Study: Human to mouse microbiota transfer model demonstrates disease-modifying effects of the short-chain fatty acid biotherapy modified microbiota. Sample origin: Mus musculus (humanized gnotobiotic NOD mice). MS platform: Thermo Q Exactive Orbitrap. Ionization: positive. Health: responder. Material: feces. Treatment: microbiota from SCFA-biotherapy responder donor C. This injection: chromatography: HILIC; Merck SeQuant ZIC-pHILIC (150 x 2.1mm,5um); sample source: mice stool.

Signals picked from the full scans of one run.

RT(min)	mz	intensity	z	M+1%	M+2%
3.79	703.4104	1.1e6	-	-	-
3.79	548.3519	9.8e5	-	-	-
3.80	287.2222	2.6e6	-	-	-
3.80	501.3081	1.9e6	1	44	-
3.82	358.2705	2.0e6	-	-	-
3.82	555.2823	1.9e6	-	-	-
3.82	551.3453	1.5e6	-	-	-
3.82	390.3217	1.2e6	-	-	-
3.82	563.3092	1.1e6	-	-	-
3.82	116.0712	1.0e6	-	-	-
3.83	541.2665	3.5e6	-	-	-
3.83	396.1481	3.0e6	-	-	-
3.83	396.2747	1.7e6	-	-	-
3.83	559.3123	1.5e6	-	-	-
3.83	318.2725	1.5e6	-	-	-
3.83	315.2689	1.3e6	-	-	-
3.83	614.3852	1.3e6	-	-	-
3.83	404.3018	1.3e6	-	-	-
3.85	406.2961	2.3e6	-	-	-
3.85	286.2746	1.4e6	-	-	-
3.85	500.3056	1.3e6	-	-	-
3.86	319.1907	3.4e6	-	-	-
3.86	307.1908	1.4e6	-	-	-
3.86	530.2866	1.1e6	-	-	-
3.86	602.2697	1.0e6	-	-	-
3.88	445.2895	1.8e6	-	-	-
3.88	768.4745	1.1e6	-	-	-
3.89	158.1543	3.1e6	-	-	-
3.89	615.3401	1.3e6	-	-	-
3.89	542.2718	1.3e6	-	-	-
3.89	269.2116	1.3e6	-	-	-
3.89	406.2336	1.2e6	-	-	-
3.89	872.5397	1.0e6	-	-	-
3.91	550.3416	4.4e6	-	-	-
3.91	553.3400	2.3e6	1	45	-
3.91	379.2464	1.5e6	-	-	-
3.91	265.2533	1.3e6	-	-	-
3.92	284.2954	4.2e6	-	-	-
3.92	463.2640	1.7e6	-	-	-
3.92	424.3665	1.1e6	-	-	-
